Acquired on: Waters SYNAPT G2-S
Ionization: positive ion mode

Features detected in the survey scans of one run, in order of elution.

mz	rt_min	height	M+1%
187.4046	13.99	5.8e2	-
180.4254	13.99	4.8e2	-
174.8779	13.99	4.5e2	-
414.2651	13.99	4.3e2	-
151.9454	13.99	3.8e2	-
112.9758	13.99	3.0e2	-
278.3421	14.07	1.0e3	-
168.9175	14.07	8.7e2	-
171.4194	14.07	5.5e2	-
259.8669	14.07	4.8e2	-
196.4105	14.07	4.7e2	-
378.7810	14.07	3.4e2	-
328.8385	14.07	3.3e2	-
135.9462	14.07	3.2e2	-
339.8331	14.07	2.7e2	-
209.8743	14.07	2.6e2	-
402.8013	14.07	2.3e2	-
172.8620	14.13	1.5e3	-
226.3927	14.13	7.0e2	-
239.3530	14.13	6.9e2	-
185.9274	14.13	6.6e2	-
124.9766	14.13	4.8e2	-
305.8642	14.13	4.4e2	-
193.9509	14.13	4.4e2	-
193.9374	14.13	3.9e2	-
202.8971	14.13	3.4e2	-
201.4022	14.13	3.2e2	-
298.8553	14.13	2.7e2	-
406.7886	14.13	2.2e2	-
206.9487	14.21	6.5e2	-
276.8839	14.21	5.9e2	-
334.8215	14.21	3.7e2	-
365.8300	14.21	3.7e2	-
489.7305	14.21	3.5e2	-
290.8322	14.21	2.1e2	-
280.8674	14.26	6.2e2	-
240.3934	14.26	4.8e2	-
181.9874	14.26	2.7e2	-
293.8605	14.26	2.2e2	-
288.8536	14.26	2.0e2	-
367.8272	14.34	1.2e3	-
217.8933	14.34	4.3e2	-
194.9265	14.34	4.1e2	-
233.8746	14.34	3.6e2	-
297.8380	14.34	3.3e2	-
177.9025	14.40	9.6e2	-
214.9155	14.40	5.5e2	-
232.8674	14.40	4.1e2	-
266.8341	14.40	2.7e2	-
349.8900	14.40	2.2e2	-
412.7647	14.46	4.8e2	-
159.9636	14.46	4.6e2	-
313.8824	14.46	3.9e2	-
313.8466	14.46	3.6e2	-
128.9858	14.54	2.5e2	-
409.7538	14.54	2.0e2	-
177.1269	14.59	3.3e2	-
263.8566	14.59	2.5e2	-
259.9100	14.59	2.5e2	-
385.8380	14.87	8.9e2	-
